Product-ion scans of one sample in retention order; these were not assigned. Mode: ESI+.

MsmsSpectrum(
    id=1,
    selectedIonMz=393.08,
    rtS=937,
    peakList=[(113.0600, 5), (135.0805, 8), (149.0233, 100), (150.0266, 11), (167.0339, 8), (209.1172, 43), (209.8912, 5), (210.1205, 4), (227.2003, 6), (263.0425, 3), (287.0068, 4), (288.0068, 5), (291.1253, 4), (301.0588, 3), (308.8076, 5), (335.1299, 4), (358.0678, 9), (359.0657, 4)]
)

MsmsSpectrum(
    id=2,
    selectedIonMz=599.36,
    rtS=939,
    peakList=[(167.0705, 7), (173.0599, 14), (173.0810, 8), (175.0756, 5), (177.1124, 7), (179.1067, 6), (197.1174, 7), (227.2007, 7), (230.1387, 100), (231.1420, 12), (239.1279, 7), (241.0865, 4), (241.1437, 5), (243.1018, 5), (256.1551, 5), (285.1121, 11), (371.2178, 7), (599.3546, 8)]
)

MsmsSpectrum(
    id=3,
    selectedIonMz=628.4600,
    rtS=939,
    peakList=[(173.0597, 18), (175.0757, 5), (177.1125, 6), (179.1065, 4), (197.1173, 7), (217.0858, 5), (227.2005, 100), (228.2038, 17), (239.1060, 3), (239.1277, 6), (241.1434, 6), (285.1114, 8), (367.2122, 4)]
)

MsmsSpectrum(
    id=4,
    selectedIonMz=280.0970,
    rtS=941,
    peakList=[(57.0707, 6), (72.9378, 3), (90.9482, 5), (118.9428, 59), (136.9532, 34), (149.0233, 32), (150.0267, 3), (160.9894, 61), (161.9917, 4), (177.0049, 4), (179.0000, 100), (180.0024, 7)]
)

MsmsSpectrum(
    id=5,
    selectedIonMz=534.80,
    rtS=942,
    peakList=[(149.0450, 10), (167.0557, 22), (173.0597, 5), (177.1123, 4), (221.0838, 3), (223.0625, 4), (225.0429, 9), (239.0946, 17), (241.0873, 3), (243.1015, 8), (281.0504, 9), (287.1277, 5), (299.0614, 100), (300.0619, 16), (344.9760, 19), (359.0280, 14), (415.0364, 17), (416.0363, 4)]
)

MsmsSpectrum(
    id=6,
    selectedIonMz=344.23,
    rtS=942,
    peakList=[(98.9846, 100), (133.0860, 7), (174.9921, 51), (176.9890, 10), (250.9999, 9), (252.9969, 5)]
)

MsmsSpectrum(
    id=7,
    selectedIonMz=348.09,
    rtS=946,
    peakList=[(98.9847, 100), (113.0601, 10), (174.9921, 27), (176.9891, 24), (185.0632, 4), (201.9922, 3), (245.9819, 27), (246.9856, 3), (249.0781, 4), (252.9969, 7), (263.9924, 21), (288.8491, 7), (291.1252, 5), (305.8519, 12), (306.8593, 9)]
)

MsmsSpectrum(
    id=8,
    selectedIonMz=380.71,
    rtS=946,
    peakList=[(107.0859, 4), (125.0962, 6), (135.0804, 15), (153.0909, 8), (158.0924, 3), (163.0751, 4), (175.1190, 14), (181.0858, 100), (182.0892, 11), (198.1124, 20), (296.9344, 4), (323.0208, 7)]
)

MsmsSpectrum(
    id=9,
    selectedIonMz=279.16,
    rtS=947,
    peakList=[(118.9428, 15), (136.9532, 8), (149.0233, 47), (150.0266, 4), (160.9894, 46), (177.0048, 5), (179.0000, 100), (180.0023, 7), (197.0105, 3)]
)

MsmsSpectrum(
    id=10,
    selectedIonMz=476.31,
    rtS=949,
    peakList=[(133.0860, 100), (147.0652, 13), (167.0554, 18), (171.1017, 43), (173.0595, 15), (175.0753, 10), (177.1122, 31), (189.1122, 16), (225.0427, 26), (231.1587, 21), (239.0945, 27), (243.1016, 15), (285.1110, 9), (287.1271, 10), (299.0615, 29), (315.1618, 15), (329.1767, 10), (357.2084, 12)]
)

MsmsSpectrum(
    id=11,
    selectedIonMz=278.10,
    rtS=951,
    peakList=[(118.9428, 14), (136.9531, 8), (149.0233, 16), (158.9943, 3), (160.9894, 53), (177.0049, 6), (178.9999, 100)]
)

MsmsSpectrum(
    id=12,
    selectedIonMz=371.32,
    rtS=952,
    peakList=[(266.9984, 3), (268.9777, 11), (285.0094, 100), (286.0096, 27), (287.0069, 17), (299.0615, 8), (355.0695, 22), (356.0702, 8), (357.0680, 6)]
)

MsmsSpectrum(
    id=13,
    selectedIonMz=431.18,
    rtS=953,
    peakList=[(119.0858, 100), (120.0891, 8), (129.0547, 5), (133.0860, 38), (135.0806, 48), (147.0652, 5), (177.1123, 9), (208.9531, 12), (210.9502, 7), (285.0095, 16), (286.0105, 5), (306.8584, 7), (311.2935, 8), (329.1780, 7), (347.8980, 8), (351.2025, 7), (355.0700, 10), (359.0280, 5)]
)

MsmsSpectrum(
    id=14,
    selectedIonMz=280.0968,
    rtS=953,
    peakList=[(57.0707, 5), (90.9482, 6), (118.9429, 55), (136.9532, 34), (149.0233, 25), (160.9895, 52), (161.9919, 3), (177.0050, 4), (179.0001, 100), (180.0024, 7)]
)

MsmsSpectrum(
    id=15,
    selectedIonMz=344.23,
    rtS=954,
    peakList=[(98.9847, 100), (133.0860, 10), (174.9922, 50), (176.9890, 11), (251.0000, 9), (252.9970, 5)]
)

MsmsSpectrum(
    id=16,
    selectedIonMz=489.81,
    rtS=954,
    peakList=[(173.0599, 18), (207.1016, 51), (243.1016, 31), (287.1276, 18), (311.1661, 21), (318.7920, 27), (329.1772, 100), (330.1802, 21), (336.8026, 47), (347.1876, 29), (363.7895, 55), (381.8003, 86), (393.1904, 12), (397.7950, 17), (408.7870, 41), (415.8058, 18), (426.7981, 85), (489.8061, 17)]
)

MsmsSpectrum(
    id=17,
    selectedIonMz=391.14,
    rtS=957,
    peakList=[(149.0233, 100), (150.0266, 8), (167.0338, 10), (218.9949, 12), (223.0634, 12), (225.0421, 10), (245.9817, 34), (260.0334, 10), (261.0412, 11), (263.9923, 20), (278.0442, 8), (285.0092, 21), (286.0096, 35), (287.0067, 33), (299.0611, 11), (356.0699, 40), (357.0673, 43), (358.0677, 13)]
)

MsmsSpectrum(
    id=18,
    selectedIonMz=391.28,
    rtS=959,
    peakList=[(149.0233, 100), (150.0267, 11), (167.0338, 9), (218.9949, 12), (225.0423, 8), (245.9818, 40), (246.9876, 10), (260.0337, 12), (261.0415, 13), (263.9924, 26), (278.0440, 9), (285.0093, 21), (286.0097, 36), (287.0069, 34), (299.0618, 9), (356.0700, 39), (357.0674, 42), (358.0673, 13)]
)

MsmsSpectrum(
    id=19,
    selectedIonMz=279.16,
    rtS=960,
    peakList=[(118.9428, 16), (136.9532, 8), (149.0233, 28), (160.9895, 47), (177.0050, 5), (179.0001, 100), (180.0024, 6), (197.0107, 3)]
)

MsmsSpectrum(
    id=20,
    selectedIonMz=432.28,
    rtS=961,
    peakList=[(120.0891, 24), (121.0650, 33), (129.0547, 12), (133.0859, 91), (135.0804, 100), (136.0838, 11), (147.0652, 10), (177.1120, 24), (208.9532, 12), (210.9499, 10), (285.0096, 29), (286.0096, 9), (306.8593, 12), (311.2932, 12), (329.1765, 11), (333.1716, 9), (347.8992, 11), (355.0694, 19)]
)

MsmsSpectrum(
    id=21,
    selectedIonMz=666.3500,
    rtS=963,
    peakList=[(197.1177, 11), (225.0427, 14), (239.0957, 12), (239.1281, 13), (241.1429, 13), (251.1067, 99), (252.1100, 18), (255.1379, 13), (279.1013, 75), (280.1046, 14), (285.0094, 15), (293.1382, 13), (323.1277, 26), (323.1642, 14), (359.0281, 100), (360.0283, 26), (395.1831, 15), (413.1956, 19)]
)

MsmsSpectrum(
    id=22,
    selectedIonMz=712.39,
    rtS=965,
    peakList=[(197.1171, 69), (211.1483, 53), (217.0861, 59), (219.1011, 41), (239.1273, 94), (241.0864, 61), (241.1430, 97), (251.1082, 93), (255.1381, 100), (279.1012, 74), (285.1113, 62), (293.1380, 34), (301.1438, 64), (323.1639, 42), (345.1687, 37), (413.1952, 71), (425.2137, 79), (487.1689, 33)]
)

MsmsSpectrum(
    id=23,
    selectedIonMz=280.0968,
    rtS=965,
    peakList=[(57.0707, 4), (90.9482, 5), (118.9428, 55), (136.9532, 35), (149.0233, 21), (160.9894, 53), (161.9920, 3), (177.0048, 4), (179.0000, 100), (180.0024, 7)]
)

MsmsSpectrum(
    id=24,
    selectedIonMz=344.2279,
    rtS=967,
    peakList=[(89.0603, 14), (98.9846, 100), (114.0916, 4), (133.0860, 5), (174.9921, 14)]
)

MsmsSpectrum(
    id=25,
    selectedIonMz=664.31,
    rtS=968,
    peakList=[(185.0963, 20), (195.0807, 24), (197.1171, 38), (209.1169, 74), (211.1487, 19), (213.0916, 19), (217.0862, 26), (219.1010, 26), (239.1273, 49), (241.0867, 20), (241.1426, 35), (251.1074, 100), (279.1014, 81), (285.1111, 39), (307.0949, 27), (323.1276, 27), (367.2147, 19), (427.2113, 35)]
)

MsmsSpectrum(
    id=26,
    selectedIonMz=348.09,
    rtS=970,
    peakList=[(98.9847, 100), (113.0601, 13), (171.9817, 4), (174.9922, 27), (176.9892, 24), (185.0631, 6), (201.9923, 5), (217.9858, 5), (235.9973, 5), (245.9820, 50), (246.9855, 5), (249.0782, 5), (252.9970, 7), (263.9925, 36), (288.8492, 8), (291.1252, 6), (305.8521, 12), (306.8595, 8)]
)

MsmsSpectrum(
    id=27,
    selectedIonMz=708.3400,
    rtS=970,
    peakList=[(195.0805, 18), (195.1017, 23), (197.1172, 34), (209.1169, 100), (213.0526, 24), (217.0860, 58), (219.1016, 22), (225.1119, 21), (239.1274, 99), (241.0872, 18), (241.1427, 40), (255.1380, 24), (285.1113, 31), (307.0948, 19), (351.1208, 28), (367.2135, 24), (439.1701, 22), (521.2805, 22)]
)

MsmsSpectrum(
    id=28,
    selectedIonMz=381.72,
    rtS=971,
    peakList=[(107.0860, 5), (125.0963, 7), (135.0806, 15), (149.0233, 17), (153.0910, 9), (163.0754, 4), (171.1380, 8), (175.1192, 11), (177.0548, 9), (181.0859, 100), (182.0893, 12), (198.1125, 20), (239.0003, 4), (255.9664, 4), (279.0314, 16), (296.9352, 4), (323.0210, 37), (324.0240, 8)]
)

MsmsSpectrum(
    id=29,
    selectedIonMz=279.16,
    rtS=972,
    peakList=[(118.9428, 16), (136.9532, 9), (149.0233, 25), (160.9895, 48), (177.0051, 5), (179.0000, 100), (180.0024, 7), (197.0106, 3)]
)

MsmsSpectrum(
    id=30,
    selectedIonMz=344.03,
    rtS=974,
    peakList=[(98.9846, 100), (114.0916, 3), (133.0860, 13), (174.9921, 49), (176.9890, 10), (250.9999, 9), (252.9968, 5)]
)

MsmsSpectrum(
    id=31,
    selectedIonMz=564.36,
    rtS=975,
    peakList=[(167.0705, 49), (169.0261, 42), (169.1011, 22), (173.0598, 100), (175.0755, 63), (177.1124, 72), (179.1066, 31), (185.0961, 24), (197.1170, 39), (239.1272, 36), (241.0859, 22), (241.1424, 27), (243.1015, 26), (257.0783, 19), (285.1114, 31), (287.1273, 20), (535.3129, 36), (547.3240, 28)]
)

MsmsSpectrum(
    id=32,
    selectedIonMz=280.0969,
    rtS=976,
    peakList=[(57.0707, 4), (90.9482, 6), (118.9428, 51), (136.9532, 36), (149.0233, 25), (160.9895, 49), (161.9919, 3), (177.0050, 4), (179.0001, 100), (180.0025, 7)]
)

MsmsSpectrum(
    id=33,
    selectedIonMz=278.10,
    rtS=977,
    peakList=[(118.9427, 14), (136.9530, 11), (149.0231, 14), (158.9942, 4), (160.9892, 66), (177.0048, 6), (178.9997, 100)]
)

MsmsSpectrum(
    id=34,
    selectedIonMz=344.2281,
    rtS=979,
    peakList=[(89.0603, 21), (98.9846, 100), (113.0600, 4), (133.0860, 8), (174.9921, 15)]
)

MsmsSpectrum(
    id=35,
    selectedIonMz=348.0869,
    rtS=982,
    peakList=[(84.9603, 3), (89.0603, 3), (90.9483, 4), (98.9847, 100), (113.0601, 16), (116.9950, 3), (151.9767, 4), (174.9920, 8), (176.9893, 7), (245.9819, 7), (249.0786, 5), (263.9925, 6), (305.8519, 3)]
)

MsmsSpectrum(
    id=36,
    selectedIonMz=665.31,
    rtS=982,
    peakList=[(197.1171, 17), (209.1168, 49), (217.0861, 15), (239.1272, 23), (241.1421, 14), (285.0091, 14), (351.1200, 18), (355.0695, 15), (359.0280, 100), (393.2098, 15), (437.2437, 18), (461.2356, 18), (481.2631, 22), (505.2618, 19), (525.2879, 20), (549.2864, 17), (663.1931, 14), (665.3090, 20)]
)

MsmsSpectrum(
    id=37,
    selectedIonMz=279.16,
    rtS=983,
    peakList=[(118.9428, 16), (136.9532, 10), (149.0233, 20), (160.9894, 49), (177.0049, 5), (179.0000, 100), (180.0024, 6)]
)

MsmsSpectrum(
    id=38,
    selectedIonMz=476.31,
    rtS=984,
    peakList=[(133.0861, 100), (134.0894, 7), (167.0547, 7), (167.0697, 6), (171.1008, 9), (173.0600, 10), (175.0754, 11), (177.1123, 27), (225.0428, 11), (239.0944, 11), (239.1274, 6), (245.0704, 7), (253.1409, 45), (254.1444, 7), (255.1376, 6), (299.0618, 14), (315.1603, 6), (474.3493, 18)]
)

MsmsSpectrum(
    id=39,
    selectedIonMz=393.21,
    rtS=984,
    peakList=[(113.0601, 5), (135.0033, 2), (143.8819, 2), (149.0234, 16), (150.0268, 2), (167.0340, 1), (227.2003, 2), (231.0537, 1), (235.8928, 1), (245.0690, 2), (253.1413, 2), (288.0078, 2), (291.1255, 1), (358.0677, 2), (365.0628, 7), (380.0860, 4), (391.1653, 2), (393.2095, 100)]
)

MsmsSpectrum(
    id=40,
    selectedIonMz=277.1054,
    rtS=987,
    peakList=[(56.9656, 8), (57.0708, 19), (84.9603, 25), (100.9915, 17), (116.9476, 8), (116.9861, 7), (119.0019, 8), (134.9581, 11), (146.9964, 12), (149.0234, 100), (158.9944, 13), (165.0071, 46), (176.9849, 8), (177.0051, 24), (183.0178, 18), (191.0228, 27), (203.0226, 13), (231.0540, 9)]
)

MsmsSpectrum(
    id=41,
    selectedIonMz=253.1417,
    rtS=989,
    peakList=[(72.9379, 12), (84.9603, 17), (90.9483, 18), (98.9847, 10), (100.9915, 14), (130.9792, 26), (132.9584, 21), (146.9964, 22), (148.9897, 29), (150.9691, 18), (151.9767, 18), (165.0072, 25), (175.0055, 14), (179.9715, 10), (191.0226, 22), (193.0160, 18), (211.0941, 32), (253.1410, 100)]
)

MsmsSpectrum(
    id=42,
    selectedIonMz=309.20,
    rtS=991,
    peakList=[(100.9915, 21), (135.0031, 25), (143.8818, 25), (146.9964, 23), (161.8922, 17), (165.0071, 59), (173.0120, 18), (183.0177, 26), (191.0227, 100), (206.9963, 20), (207.9665, 21), (209.0330, 37), (221.0329, 24), (235.8927, 22), (237.0279, 47), (239.0434, 21), (250.1777, 45), (309.2013, 38)]
)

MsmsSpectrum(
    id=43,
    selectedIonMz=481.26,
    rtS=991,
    peakList=[(133.0861, 3), (135.0032, 1), (211.0940, 2), (227.2007, 5), (252.1560, 1), (253.1410, 43), (401.2906, 4), (479.2076, 4), (479.2769, 1), (481.2621, 100)]
)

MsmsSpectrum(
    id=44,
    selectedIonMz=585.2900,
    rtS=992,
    peakList=[(173.0598, 6), (227.2006, 100), (228.2039, 17), (241.1431, 4), (505.3217, 4), (583.2383, 6), (583.3393, 3), (585.2844, 77)]
)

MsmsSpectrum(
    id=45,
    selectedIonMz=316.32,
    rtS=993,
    peakList=[(88.0762, 6), (135.0031, 7), (172.9523, 4), (185.0122, 8), (203.0225, 31), (216.9190, 5), (221.0330, 19), (225.0429, 4), (227.0581, 10), (244.0853, 5), (244.9734, 11), (245.0694, 100), (246.0728, 12), (257.2473, 6), (263.0800, 73), (264.0842, 9), (300.1480, 13), (316.3208, 71)]
)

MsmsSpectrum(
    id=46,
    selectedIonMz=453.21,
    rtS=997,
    peakList=[(127.0729, 1), (133.0863, 2), (135.0028, 1), (173.0595, 2), (245.0700, 2), (252.9091, 1), (253.1405, 3), (268.9405, 3), (294.9534, 2), (310.8478, 2), (320.8303, 5), (338.8401, 2), (365.0078, 3), (427.0586, 12), (435.3329, 2), (445.0691, 6), (451.2585, 7), (453.2100, 100)]
)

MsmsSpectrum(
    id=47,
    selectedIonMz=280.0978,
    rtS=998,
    peakList=[(57.0707, 7), (72.9378, 4), (84.9603, 5), (90.9483, 7), (100.9914, 5), (118.9429, 48), (136.9533, 39), (146.9964, 4), (148.9903, 3), (149.0233, 43), (150.0266, 4), (160.9895, 46), (165.0070, 10), (177.0051, 4), (179.0001, 100), (180.0026, 7), (183.0176, 5), (191.0224, 6)]
)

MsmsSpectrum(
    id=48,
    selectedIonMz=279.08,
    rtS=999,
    peakList=[(118.9429, 16), (136.9532, 9), (146.9964, 4), (149.0233, 73), (150.0267, 7), (160.9895, 45), (165.0070, 6), (176.9842, 3), (177.0050, 5), (179.0001, 100), (180.0030, 6), (191.0224, 9), (197.0108, 3), (208.8829, 4), (209.0330, 3), (226.8935, 6)]
)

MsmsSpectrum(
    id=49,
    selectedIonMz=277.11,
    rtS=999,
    peakList=[(84.9603, 4), (146.9963, 3), (149.0233, 100), (158.9738, 5), (158.9944, 7), (165.0070, 10), (176.9846, 8), (177.0048, 15), (183.0177, 5), (189.0066, 3), (189.9919, 4), (191.0225, 17), (203.0225, 5), (209.0332, 6), (216.9194, 4), (219.0482, 4), (231.0540, 4), (237.0277, 5)]
)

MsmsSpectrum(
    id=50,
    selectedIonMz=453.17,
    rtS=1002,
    peakList=[(133.0860, 60), (171.1377, 56), (173.0596, 58), (175.0756, 44), (199.1690, 55), (226.8941, 37), (252.9103, 53), (253.1403, 49), (266.9243, 62), (268.9402, 100), (294.9557, 69), (308.8076, 49), (310.8481, 31), (320.8298, 65), (335.1285, 44), (338.8414, 40), (427.0584, 100), (445.0693, 46)]
)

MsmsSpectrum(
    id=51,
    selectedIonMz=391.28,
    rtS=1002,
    peakList=[(149.0233, 100), (150.0266, 10), (167.0553, 13), (218.9949, 11), (223.0634, 24), (225.0422, 22), (245.9818, 35), (260.0338, 12), (261.0416, 12), (263.9922, 24), (285.0093, 21), (286.0095, 37), (287.0069, 35), (299.0612, 22), (300.0619, 10), (356.0699, 38), (357.0673, 43), (358.0682, 13)]
)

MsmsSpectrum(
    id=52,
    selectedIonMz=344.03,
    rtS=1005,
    peakList=[(98.9846, 100), (114.0917, 4), (133.0860, 11), (174.9922, 49), (176.9891, 10), (240.2320, 9), (250.9999, 9), (252.9969, 5)]
)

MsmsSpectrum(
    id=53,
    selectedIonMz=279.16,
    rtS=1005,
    peakList=[(118.9427, 16), (136.9531, 9), (149.0233, 16), (160.9894, 50), (177.0050, 5), (179.0000, 100), (180.0023, 7)]
)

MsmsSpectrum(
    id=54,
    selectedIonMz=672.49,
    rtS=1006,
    peakList=[(197.1175, 5), (227.2006, 100), (228.2039, 16), (239.1279, 5), (241.1429, 6), (243.1014, 5), (285.1113, 4), (367.2128, 3), (593.3710, 9)]
)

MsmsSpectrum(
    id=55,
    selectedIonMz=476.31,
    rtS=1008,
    peakList=[(133.0860, 100), (135.0804, 7), (147.0650, 8), (167.0554, 11), (171.1016, 40), (173.0596, 17), (175.0754, 12), (177.1122, 28), (189.1120, 10), (225.0426, 16), (231.1586, 18), (239.0946, 17), (253.1411, 21), (255.1379, 7), (299.0614, 18), (315.1613, 19), (333.1718, 10), (357.2084, 9)]
)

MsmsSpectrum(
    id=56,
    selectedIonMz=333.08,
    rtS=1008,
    peakList=[(98.9847, 100), (100.9889, 3), (102.1282, 3), (167.1068, 3), (174.9915, 6), (176.9894, 11), (203.0233, 3), (205.0011, 3), (218.9955, 3), (220.9953, 4), (225.1638, 4), (230.9725, 4), (245.0694, 21), (263.0439, 5), (263.0815, 12), (271.1692, 9), (317.1744, 3), (331.2110, 5)]
)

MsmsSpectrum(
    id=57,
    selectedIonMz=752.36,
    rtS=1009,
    peakList=[(209.1171, 100), (217.0859, 52), (219.1010, 45), (239.1273, 88), (241.1424, 58), (243.1006, 34), (271.1322, 40), (285.1109, 55), (299.1266, 38), (343.1549, 38), (367.2128, 43), (393.2112, 46), (409.1785, 37), (425.1468, 35), (437.2383, 55), (481.2668, 39), (505.2620, 37), (525.2904, 37)]
)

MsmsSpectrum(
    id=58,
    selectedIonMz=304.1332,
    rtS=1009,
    peakList=[(57.0707, 7), (69.0342, 4), (69.0706, 11), (71.0863, 6), (73.0655, 4), (74.0971, 8), (84.9603, 6), (85.1017, 5), (90.9482, 3), (91.0547, 6), (96.0813, 6), (111.1172, 18), (113.0600, 100), (114.0633, 7), (122.0814, 5), (212.2371, 3), (221.0483, 4), (256.2631, 4)]
)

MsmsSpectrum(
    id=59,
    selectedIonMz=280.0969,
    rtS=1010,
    peakList=[(57.0707, 4), (72.9378, 3), (84.9603, 4), (90.9482, 5), (118.9429, 59), (136.9532, 33), (149.0233, 19), (160.9895, 52), (161.9921, 4), (177.0051, 4), (179.0001, 100), (180.0026, 7)]
)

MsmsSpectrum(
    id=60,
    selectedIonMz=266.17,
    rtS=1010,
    peakList=[(84.9603, 53), (90.9482, 17), (100.9914, 31), (116.9638, 17), (135.0031, 14), (146.9964, 48), (161.0484, 20), (163.0276, 14), (165.0070, 100), (174.9915, 16), (175.9766, 33), (183.0176, 36), (191.0226, 21), (193.0020, 17), (193.9870, 16), (204.0075, 19), (207.0538, 15), (266.1724, 73)]
)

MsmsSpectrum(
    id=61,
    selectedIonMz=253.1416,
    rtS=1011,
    peakList=[(56.9656, 9), (84.9603, 25), (90.9482, 9), (100.9914, 26), (128.9858, 14), (130.9791, 11), (146.9963, 35), (148.9895, 15), (150.9689, 8), (151.9767, 14), (165.0070, 44), (173.0118, 11), (174.9911, 12), (183.0174, 13), (191.0226, 31), (209.0332, 10), (211.0940, 32), (253.1408, 100)]
)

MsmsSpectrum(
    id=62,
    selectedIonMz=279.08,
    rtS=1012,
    peakList=[(84.9602, 5), (100.9914, 9), (118.9428, 16), (136.9532, 10), (145.0172, 5), (146.9964, 11), (149.0231, 17), (160.9895, 50), (165.0070, 21), (173.0120, 8), (177.0051, 6), (179.0000, 100), (180.0026, 6), (183.0175, 7), (191.0226, 34), (209.0331, 10), (237.0278, 9), (277.1409, 5)]
)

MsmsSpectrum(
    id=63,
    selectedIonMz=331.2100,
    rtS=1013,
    peakList=[(84.9603, 4), (91.0548, 3), (98.9847, 100), (135.0031, 7), (168.9784, 5), (186.9891, 6), (203.0227, 9), (221.0330, 5), (245.0696, 18), (263.0800, 12), (329.1573, 3), (331.2090, 56)]
)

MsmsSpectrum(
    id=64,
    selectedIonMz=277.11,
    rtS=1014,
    peakList=[(84.9603, 11), (100.9915, 22), (128.9859, 10), (143.0130, 12), (145.0173, 12), (146.9965, 30), (149.0233, 42), (165.0071, 59), (173.0121, 23), (177.0051, 15), (183.0178, 21), (189.0063, 13), (191.0227, 100), (203.0226, 20), (209.0332, 34), (219.0175, 13), (237.0281, 29), (275.1105, 10)]
)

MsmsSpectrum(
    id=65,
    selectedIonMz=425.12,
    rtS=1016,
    peakList=[(135.0029, 17), (215.0890, 12), (248.9365, 14), (253.1409, 30), (261.0279, 10), (279.0378, 6), (292.9855, 13), (310.9958, 8), (346.9964, 12), (365.0063, 24), (365.1053, 5), (383.0179, 9), (386.9889, 9), (395.0736, 60), (396.0770, 13), (410.0973, 14), (423.2003, 100), (425.1263, 13)]
)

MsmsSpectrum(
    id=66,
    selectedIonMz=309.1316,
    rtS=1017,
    peakList=[(56.9655, 13), (84.9603, 14), (100.9914, 43), (119.0018, 11), (128.9860, 14), (131.0017, 13), (135.0030, 16), (145.0172, 15), (146.9964, 43), (149.0121, 20), (165.0070, 100), (173.0121, 22), (175.0277, 10), (183.0177, 38), (191.0226, 92), (209.0331, 30), (237.0279, 14), (309.1309, 23)]
)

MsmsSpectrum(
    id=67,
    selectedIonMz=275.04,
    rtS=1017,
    peakList=[(84.9603, 8), (100.9914, 5), (146.9964, 5), (165.0070, 8), (185.0121, 9), (186.0072, 13), (191.0226, 8), (203.0226, 33), (204.0174, 11), (204.9333, 6), (205.0745, 5), (219.9911, 5), (221.0331, 17), (231.0539, 12), (237.0279, 6), (249.0643, 5), (259.0097, 6), (273.1671, 100)]
)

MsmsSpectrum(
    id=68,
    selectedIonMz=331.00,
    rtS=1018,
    peakList=[(98.9846, 100), (174.9921, 8), (176.9892, 6), (203.0225, 3), (245.0694, 19), (259.0102, 3), (263.0800, 12)]
)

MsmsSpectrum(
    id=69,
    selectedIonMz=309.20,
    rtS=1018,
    peakList=[(100.9915, 14), (135.0031, 8), (143.8819, 8), (145.0173, 8), (146.9964, 18), (149.0122, 10), (165.0071, 41), (173.0122, 21), (175.0278, 10), (183.0178, 16), (191.0228, 100), (209.0333, 30), (219.0175, 18), (221.0332, 18), (235.8927, 7), (237.0281, 47), (239.0438, 16), (250.1776, 10)]
)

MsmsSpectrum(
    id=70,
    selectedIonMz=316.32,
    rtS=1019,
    peakList=[(128.9861, 4), (135.0030, 11), (165.0072, 4), (185.0120, 6), (186.0078, 8), (203.0225, 27), (204.0168, 7), (212.2009, 5), (221.0331, 15), (227.0586, 14), (244.0854, 10), (244.9735, 11), (245.0694, 100), (246.0729, 11), (263.0800, 64), (264.0834, 8), (300.1479, 12), (316.3207, 53)]
)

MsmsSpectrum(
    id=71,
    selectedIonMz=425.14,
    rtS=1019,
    peakList=[(135.0031, 10), (215.0892, 10), (248.9367, 40), (253.1411, 22), (261.0280, 31), (266.9472, 17), (279.0378, 18), (292.9865, 18), (310.9960, 12), (319.9500, 11), (334.9637, 12), (346.9966, 23), (365.0070, 45), (383.0168, 16), (395.0738, 66), (396.0779, 14), (410.0969, 19), (423.2005, 100)]
)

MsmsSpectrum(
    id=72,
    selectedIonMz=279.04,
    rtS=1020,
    peakList=[(100.9914, 23), (118.9428, 15), (136.9532, 10), (143.0128, 10), (145.0172, 16), (146.9964, 28), (149.0232, 50), (160.9895, 49), (165.0070, 56), (173.0120, 22), (179.0000, 100), (183.0176, 21), (189.0063, 14), (191.0226, 94), (207.0150, 12), (209.0331, 31), (219.0171, 11), (237.0279, 25)]
)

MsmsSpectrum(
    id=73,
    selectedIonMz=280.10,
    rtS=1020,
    peakList=[(100.9914, 20), (118.9428, 17), (128.9859, 9), (136.9531, 12), (145.0172, 12), (146.9964, 25), (149.0232, 48), (160.9895, 47), (165.0070, 51), (173.0120, 18), (179.0000, 100), (183.0176, 19), (189.0061, 10), (191.0226, 81), (207.0149, 9), (209.0331, 28), (219.0169, 9), (237.0279, 21)]
)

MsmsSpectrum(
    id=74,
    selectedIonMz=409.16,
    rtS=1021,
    peakList=[(121.0402, 23), (135.0028, 29), (139.0502, 41), (236.8775, 23), (245.0698, 66), (248.9367, 25), (253.1409, 24), (261.9439, 23), (263.0795, 36), (292.9862, 33), (310.9937, 22), (336.9585, 31), (338.9561, 25), (339.2194, 27), (346.9951, 32), (365.0047, 42), (389.2429, 34), (407.2235, 100)]
)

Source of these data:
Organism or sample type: Theonella swinhoei
MS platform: Q Exactive
Preparation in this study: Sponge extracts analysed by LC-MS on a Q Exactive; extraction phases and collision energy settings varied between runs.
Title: Theonella swinhoei (white chemotype)
MassIVE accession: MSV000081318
